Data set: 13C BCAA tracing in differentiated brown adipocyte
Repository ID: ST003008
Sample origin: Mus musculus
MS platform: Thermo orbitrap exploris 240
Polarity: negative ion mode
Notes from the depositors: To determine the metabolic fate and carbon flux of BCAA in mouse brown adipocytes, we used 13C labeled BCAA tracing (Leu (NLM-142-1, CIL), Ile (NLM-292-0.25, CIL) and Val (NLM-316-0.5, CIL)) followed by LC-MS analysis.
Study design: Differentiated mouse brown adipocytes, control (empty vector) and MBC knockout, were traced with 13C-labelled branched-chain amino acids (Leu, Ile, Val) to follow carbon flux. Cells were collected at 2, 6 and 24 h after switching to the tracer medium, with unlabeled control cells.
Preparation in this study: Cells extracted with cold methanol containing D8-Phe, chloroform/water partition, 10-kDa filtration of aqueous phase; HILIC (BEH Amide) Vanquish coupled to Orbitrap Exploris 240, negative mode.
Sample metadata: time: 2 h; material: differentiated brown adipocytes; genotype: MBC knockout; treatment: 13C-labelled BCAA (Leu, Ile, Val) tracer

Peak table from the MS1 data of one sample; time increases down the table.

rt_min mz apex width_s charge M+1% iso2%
2.02 339.199 1.2e5 14 - - -
2.02 267.054 1.1e5 9 - - -
2.02 275.046 1.1e5 25 - - -
2.02 159.030 1.1e5 16 - - -
2.02 277.014 1.1e5 18 - - -
2.02 216.107 9.8e4 13 - - -
2.02 147.012 8.9e4 19 - - -
2.02 339.088 8.3e4 9 - - -
2.02 296.974 7.5e4 16 - - -
2.02 376.315 6.7e4 14 - - -
2.02 114.936 6.5e4 19 - - -
2.02 269.212 6.4e4 17 - - -
2.04 148.041 3.0e5 15 - - -
2.04 178.051 1.6e5 14 - - -
2.04 112.999 1.3e5 22 - - -
2.04 150.056 1.3e5 12 - - -
2.04 292.192 1.2e5 13 - - -
2.04 196.025 1.2e5 30 - - -
2.04 223.046 1.2e5 16 - - -
2.04 342.087 1.0e5 6 - - -
2.04 330.956 1.0e5 14 - - -
2.04 201.113 1.0e5 21 - - -
2.04 496.890 7.0e4 11 - - -
2.04 179.071 7.0e4 12 - - -
2.05 202.071 2.8e5 8 - - -
2.05 259.999 2.6e5 12 - - -
2.05 336.964 2.5e5 17 - - -
2.05 270.935 1.9e5 15 - - -
2.05 336.910 1.5e5 14 - - -
2.05 392.905 1.4e5 16 - - -
2.05 185.118 1.2e5 14 - - -
2.05 202.067 1.1e5 23 - - -
2.05 276.943 1.1e5 15 - - -
2.05 161.036 9.4e4 17 - - -
2.05 256.958 8.7e4 15 - - -
2.05 297.244 7.6e4 17 - - -
2.05 282.128 7.4e4 10 - - -
2.05 109.942 7.1e4 52 - - -
2.05 150.023 7.0e4 14 - - -
2.05 224.068 6.6e4 14 - - -
2.05 208.028 6.5e4 6 - - -
2.07 183.087 8.8e5 9 1 8 -
2.07 285.011 4.0e5 12 - - -
2.07 288.951 2.7e5 14 - - -
2.07 208.083 2.4e5 14 - - -
2.07 203.087 1.8e5 19 - - -
2.07 412.905 1.8e5 14 - - -
2.07 178.044 1.4e5 17 - - -
2.07 295.140 1.3e5 16 - - -
2.07 98.025 1.3e5 24 - - -
2.07 151.068 1.3e5 9 - - -
2.07 207.005 1.2e5 23 - - -
2.07 239.023 1.2e5 9 - - -
2.07 215.023 1.0e5 11 - - -
2.07 430.861 9.4e4 13 - - -
2.07 130.087 7.3e4 9 - - -
2.07 253.217 7.2e4 16 - - -
2.07 209.067 7.1e4 13 - - -
2.07 282.066 6.7e4 5 - - -
2.07 303.021 6.4e4 9 - - -
2.08 161.003 6.1e5 15 - - -
2.08 221.067 5.1e5 12 - - -
2.08 99.009 4.7e5 11 1 14 -
2.08 129.014 3.7e5 19 - - -
2.08 227.202 3.5e5 20 - - -
2.08 248.000 2.5e5 9 - - -
2.08 166.062 2.5e5 19 - - -
2.08 151.040 2.2e5 15 - - -
2.08 161.046 2.1e5 13 - - -
2.08 184.029 1.9e5 18 - - -
2.08 175.043 1.9e5 11 - - -
2.08 151.066 1.8e5 18 - - -
2.08 474.854 1.3e5 14 - - -
2.08 158.977 1.2e5 14 - - -
2.08 194.054 9.0e4 9 - - -
2.08 275.057 8.8e4 10 - - -
2.08 269.249 8.1e4 18 - - -
2.08 345.091 7.9e4 24 - - -
2.08 103.031 6.7e4 19 - - -
2.08 265.148 6.6e4 22 - - -
2.08 474.909 6.5e4 11 - - -
2.10 72.993 6.4e5 14 - - -
2.10 168.067 3.4e5 14 - - -
2.10 267.091 2.4e5 15 - - -
2.10 307.047 2.1e5 9 - - -
2.10 136.108 1.9e5 14 - - -
2.10 230.024 1.8e5 28 - - -
2.10 207.051 1.2e5 17 - - -
2.10 170.046 1.2e5 8 - - -
2.10 206.021 1.1e5 46 - - -
2.10 162.020 9.8e4 17 - - -
2.10 233.067 9.6e4 9 - - -
2.10 209.084 9.4e4 14 - - -
2.10 370.954 9.3e4 11 - - -
2.10 199.134 8.5e4 19 - - -
2.10 151.069 8.2e4 13 - - -
2.10 126.020 8.1e4 31 - - -
2.10 202.094 7.8e4 20 - - -
2.10 116.072 7.0e4 9 - - -
2.10 226.029 6.6e4 20 - - -
2.10 176.984 6.6e4 14 - - -
2.11 276.030 6.2e5 54 - - -
2.11 137.046 3.5e5 16 - - -
2.11 414.887 2.5e5 14 - - -
2.11 226.043 2.5e5 9 1 27 -
2.11 146.025 1.4e5 16 - - -
2.11 133.996 1.0e5 10 - - -
2.11 195.041 9.7e4 19 - - -
2.11 556.857 9.4e4 10 - - -
2.11 160.974 9.1e4 14 - - -
2.11 231.087 8.7e4 9 - - -
2.11 187.098 7.7e4 21 - - -
2.11 205.035 7.6e4 9 - - -
2.11 254.907 7.5e4 13 - - -
2.11 207.033 7.4e4 8 - - -
2.11 249.052 7.3e4 14 - - -
2.11 243.054 6.5e4 7 - - -
2.11 185.082 6.4e4 16 - - -
2.11 99.020 6.3e4 18 - - -
2.11 152.035 6.3e4 23 - - -
2.12 153.065 5.6e5 19 - - -
2.12 347.280 3.4e5 16 1 27 -
2.12 375.311 2.3e5 15 - - -
2.12 265.075 2.0e5 15 - - -
2.12 311.044 1.7e5 10 - - -
2.12 103.004 1.7e5 12 - - -
2.12 88.040 1.6e5 14 - - -
2.12 144.030 1.5e5 17 - - -
2.12 169.062 1.4e5 15 - - -
2.12 74.025 1.1e5 14 - - -
2.12 234.008 1.1e5 6 - - -
2.12 220.046 9.8e4 19 - - -
2.12 126.031 9.6e4 17 - - -
2.12 168.989 8.9e4 26 - - -
2.12 202.063 8.8e4 16 - - -
2.12 84.009 8.7e4 20 - - -
2.12 111.009 7.3e4 16 - - -
2.12 105.019 7.0e4 19 - - -
2.12 173.082 6.9e4 28 - - -
2.12 97.041 6.5e4 9 - - -
2.14 279.029 5.4e5 64 1 10 -
2.14 365.117 3.3e5 16 1 22 -
2.14 163.040 3.3e5 6 - - -
2.14 292.977 1.8e5 13 - - -
2.14 233.010 1.7e5 12 - - -
2.14 112.015 1.6e5 15 - - -
2.14 145.087 1.3e5 21 - - -
2.14 238.065 9.7e4 15 - - -
2.14 478.934 6.9e4 11 - - -
2.14 160.025 6.5e4 16 - - -
2.15 202.074 4.6e5 14 - - -
2.15 315.927 1.9e5 15 - - -
2.15 237.007 1.7e5 14 - - -
2.15 235.182 1.5e5 17 - - -
2.15 147.030 1.2e5 14 - - -
2.15 125.036 1.1e5 16 - - -
2.15 194.940 1.0e5 14 - - -
2.15 277.033 8.0e4 23 - - -
2.15 127.015 7.7e4 36 - - -
2.15 153.068 7.7e4 12 - - -
2.15 229.035 7.0e4 8 - - -
2.15 192.042 6.8e4 13 - - -
2.15 117.056 6.3e4 18 - - -
2.15 200.002 6.2e4 6 - - -
2.17 256.236 5.0e5 19 - - -
2.17 253.021 2.8e5 14 - - -
2.17 373.296 2.1e5 15 - - -
2.17 241.217 1.5e5 18 - - -
2.17 167.035 1.2e5 20 - - -
2.17 483.273 9.3e4 15 - - -
2.17 197.012 7.8e4 11 - - -
2.17 169.027 7.7e4 8 - - -
2.17 222.953 7.2e4 45 - - -
2.17 228.205 6.7e4 18 - - -
2.17 152.068 6.6e4 13 - - -
2.17 201.071 6.2e4 10 - - -
2.18 151.057 3.9e5 11 - - -
2.18 157.123 3.5e5 17 - - -
2.18 314.985 2.3e5 16 - - -
2.18 238.093 1.9e5 13 - - -
2.18 268.979 1.3e5 18 - - -
2.18 474.965 1.2e5 8 - - -
2.18 294.120 1.2e5 15 - - -
2.18 277.074 1.1e5 9 - - -
2.18 225.015 9.7e4 32 - - -
2.18 305.023 9.1e4 31 - - -
2.18 95.976 8.9e4 27 - - -
2.18 408.879 8.8e4 16 - - -
2.18 176.058 8.3e4 12 - - -
2.18 107.050 7.7e4 33 - - -
2.18 200.050 7.3e4 23 - - -
2.18 294.943 7.3e4 20 - - -
2.18 278.998 6.3e4 7 - - -
2.19 163.040 3.3e5 12 - - -
2.19 223.020 2.7e5 16 - - -
2.19 199.171 2.3e5 18 - - -
2.19 171.139 2.1e5 26 - - -
2.19 327.130 2.1e5 16 - - -
2.19 234.098 1.8e5 15 - - -
2.19 103.040 1.3e5 22 - - -
2.19 173.118 8.2e4 18 - - -
2.19 195.008 7.2e4 17 - - -
2.19 350.182 7.2e4 19 - - -
2.19 136.040 6.8e4 19 - - -
2.19 216.046 6.8e4 3 - - -
2.19 316.982 6.6e4 12 - - -
2.19 185.155 6.4e4 7 - - -
2.21 99.009 2.8e5 8 - - -
2.21 303.086 8.5e4 9 - - -
2.21 273.056 8.2e4 13 - - -
2.21 272.991 7.6e4 9 - - -
2.21 143.108 7.0e4 14 - - -
2.22 235.082 4.8e5 15 - - -
2.22 214.049 1.7e5 8 - - -
2.22 195.014 1.2e5 16 - - -
2.22 202.090 1.1e5 20 - - -
2.22 118.970 9.4e4 21 - - -
2.22 135.066 7.2e4 9 - - -
2.23 306.131 5.3e5 13 1 12 28
2.23 202.073 5.3e5 26 - - -
2.23 263.044 3.2e5 12 1 12 -
2.23 116.973 2.8e5 21 - - -
2.23 113.991 1.3e5 13 - - -
2.23 202.053 8.2e4 6 - - -
2.23 195.088 7.6e4 7 - - -
2.23 163.061 6.9e4 14 - - -
2.23 178.051 6.7e4 4 - - -
2.25 253.000 5.5e5 7 - - -
2.25 96.960 1.8e5 8 - - -
2.25 202.090 1.2e5 7 - - -
2.25 208.935 1.1e5 10 - - -
2.25 230.953 7.8e4 7 - - -
2.26 191.013 6.3e5 4 - - -
2.26 171.997 4.2e5 6 - - -
2.26 228.956 2.6e5 7 - - -
2.26 364.983 1.7e5 6 - - -
2.26 271.949 1.2e5 7 - - -
2.26 335.003 8.2e4 7 - - -
2.26 231.099 7.6e4 16 - - -
2.26 244.138 6.5e4 24 - - -
2.28 255.975 7.7e5 8 - - -
2.28 170.993 3.9e5 6 - - -
2.28 340.952 1.2e5 9 - - -
2.28 282.087 1.2e5 12 - - -
2.28 315.016 9.4e4 7 - - -
2.28 313.933 6.4e4 7 - - -
2.29 287.089 3.0e5 14 1 15 -
2.29 213.077 1.2e5 27 - - -
2.29 138.971 9.9e4 22 - - -
2.29 123.034 7.3e4 22 - - -
2.30 227.067 5.7e5 15 1 13 -
2.30 298.078 2.5e5 12 - - -
2.30 166.015 1.5e5 41 - - -
2.30 198.980 1.0e5 8 - - -
2.32 143.991 3.2e5 21 1 11 -
2.32 245.114 1.5e5 16 - - -
2.33 295.104 3.0e5 15 1 15 -
2.33 228.028 2.2e5 24 - - -
2.33 182.989 1.8e5 65 - - -
2.34 290.063 3.6e5 12 1 11 -
2.34 255.047 3.0e5 22 - - -
2.34 271.059 2.4e5 14 - - -
2.34 301.106 2.1e5 16 - - -
2.36 325.151 5.0e5 17 1 17 -
2.36 185.022 3.8e5 9 - - -
2.36 328.125 2.5e5 12 - - -
2.36 271.082 1.9e5 8 - - -
2.36 212.041 1.7e5 10 - - -
2.36 87.045 1.5e5 4 - - -
2.36 187.019 1.3e5 9 - - -
2.36 349.104 1.1e5 7 - - -
2.36 265.041 1.1e5 12 - - -
2.36 357.119 7.9e4 10 - - -
2.37 161.914 1.0e5 24 - - -
2.37 387.166 8.8e4 9 - - -
2.39 178.988 3.2e5 16 - - -
2.39 99.009 1.6e5 6 - - -
2.39 261.038 1.1e5 21 - - -
2.40 204.036 1.7e5 18 - - -
2.40 205.083 9.1e4 15 - - -
2.40 201.906 6.4e4 35 - - -
2.41 259.064 1.1e5 16 - - -
2.41 241.060 1.1e5 14 - - -
2.41 221.981 6.4e4 14 - - -
2.43 121.032 1.5e5 14 - - -
2.43 180.985 9.9e4 16 - - -
2.43 314.088 8.2e4 14 - - -
2.44 182.040 3.9e5 5 - - -
2.44 219.006 1.8e5 16 - - -
2.44 219.990 1.0e5 14 - - -
2.44 265.011 8.7e4 20 - - -
2.44 316.036 7.3e4 21 - - -
2.44 347.051 6.2e4 11 - - -
2.45 206.007 4.6e5 15 1 8 -
2.45 265.048 3.4e5 11 1 20 -
2.45 167.997 1.2e5 9 - - -
2.45 268.079 9.9e4 14 - - -
2.45 297.119 6.3e4 16 - - -
2.47 94.981 5.1e5 10 - - -
2.47 217.017 2.0e5 21 - - -
2.47 211.028 2.0e5 11 - - -
2.47 285.036 1.4e5 14 - - -
2.47 193.072 1.4e5 11 - - -
2.47 116.035 1.1e5 56 - - -
2.47 315.109 7.4e4 11 - - -
2.47 398.266 6.5e4 21 - - -
2.47 374.221 6.2e4 22 - - -
2.48 181.037 1.7e5 11 - - -
2.49 268.021 1.4e5 18 - - -
2.49 181.018 1.2e5 8 - - -
2.49 182.029 1.1e5 12 - - -
2.49 224.078 6.3e4 11 - - -
2.51 163.040 3.0e5 11 - - -
2.51 113.991 1.8e5 28 - - -
2.52 165.019 7.2e5 12 1 8 -
2.52 253.093 2.6e5 12 - - -
2.52 225.098 2.2e5 13 - - -
2.52 229.049 9.9e4 15 - - -
2.52 351.220 7.4e4 26 - - -
2.52 305.136 7.0e4 16 - - -
2.54 401.240 2.4e5 21 1 27 -
2.54 97.041 1.2e5 14 - - -
2.54 324.180 6.3e4 10 - - -
2.55 135.066 1.1e5 11 - - -
2.55 90.018 9.3e4 5 - - -
2.55 305.172 6.8e4 7 - - -
2.56 127.004 1.0e5 32 - - -
2.56 270.089 8.0e4 18 - - -
2.56 313.031 6.8e4 10 - - -
2.58 332.895 9.1e4 25 - - -
2.58 289.033 8.3e4 7 - - -
2.58 80.965 6.8e4 24 - - -
2.58 392.919 6.8e4 9 - - -
2.58 295.104 6.2e4 9 - - -
2.59 509.289 2.0e5 23 1 31 -
2.59 162.940 1.9e5 56 - - -
2.59 112.004 1.8e5 46 - - -
2.59 187.960 1.6e5 19 - - -
2.59 307.942 1.1e5 17 - - -
2.59 247.002 9.1e4 9 - - -
2.59 121.033 6.4e4 8 - - -
2.59 341.025 6.3e4 8 - - -
2.60 202.074 5.2e5 13 - - -
2.60 231.944 3.2e5 53 - - -
2.60 247.985 2.8e5 15 - - -
2.60 79.957 1.7e5 26 - - -
2.60 202.064 1.3e5 10 - - -
2.60 278.052 1.2e5 19 - - -
2.62 231.028 8.0e5 10 1 10 -
2.62 222.964 4.3e5 19 - - -
2.62 280.068 2.1e5 12 - - -
2.62 254.965 2.0e5 19 - - -
2.62 139.983 1.4e5 19 - - -
2.62 257.103 7.2e4 6 - - -
2.62 255.968 6.9e4 20 - - -
2.62 283.042 6.2e4 11 - - -
2.62 211.000 6.2e4 38 - - -
2.63 163.040 3.0e5 8 - - -
2.63 281.985 2.3e5 19 - - -
2.63 203.087 2.1e5 18 - - -
2.63 322.979 1.4e5 16 - - -
2.63 238.938 7.9e4 16 - - -
2.63 384.098 7.5e4 19 - - -
2.63 280.033 7.1e4 29 - - -
2.65 307.005 7.7e5 17 1 13 -
2.65 212.981 5.3e5 18 - - -
2.65 179.989 5.3e5 67 - - -
2.65 203.086 2.5e5 21 - - -
2.65 182.997 1.8e5 20 - - -
2.65 300.988 7.4e4 15 - - -
2.65 263.969 6.9e4 15 - - -
2.65 364.963 6.8e4 19 - - -
2.65 244.897 6.4e4 24 - - -
2.66 112.988 8.5e5 26 - - -
2.66 171.043 2.4e5 10 - - -
2.66 498.290 2.3e5 14 1 32 -
2.66 316.921 1.9e5 29 - - -
2.66 417.003 1.5e5 16 - - -
2.66 289.902 9.7e4 39 - - -
2.66 173.040 9.3e4 9 - - -
2.66 391.982 8.8e4 18 - - -
2.66 256.963 8.7e4 20 - - -
2.66 218.988 8.0e4 6 - - -
2.66 228.045 7.4e4 32 - - -
2.66 250.057 7.3e4 9 - - -
2.66 432.977 7.3e4 15 - - -
2.68 131.071 3.4e5 28 - - -
2.68 203.074 3.2e5 20 - - -
2.68 195.945 1.1e5 21 - - -
2.68 285.010 1.0e5 15 - - -
2.68 225.044 1.0e5 22 - - -
2.68 204.947 8.3e4 10 - - -
2.68 229.945 7.8e4 19 - - -
2.69 223.082 3.6e5 10 - - -
2.69 137.092 2.7e5 23 - - -
2.69 99.009 2.0e5 17 - - -
2.69 86.025 1.7e5 20 - - -
2.69 124.984 1.5e5 60 - - -
2.69 257.015 9.0e4 19 - - -
2.69 338.042 9.0e4 49 - - -
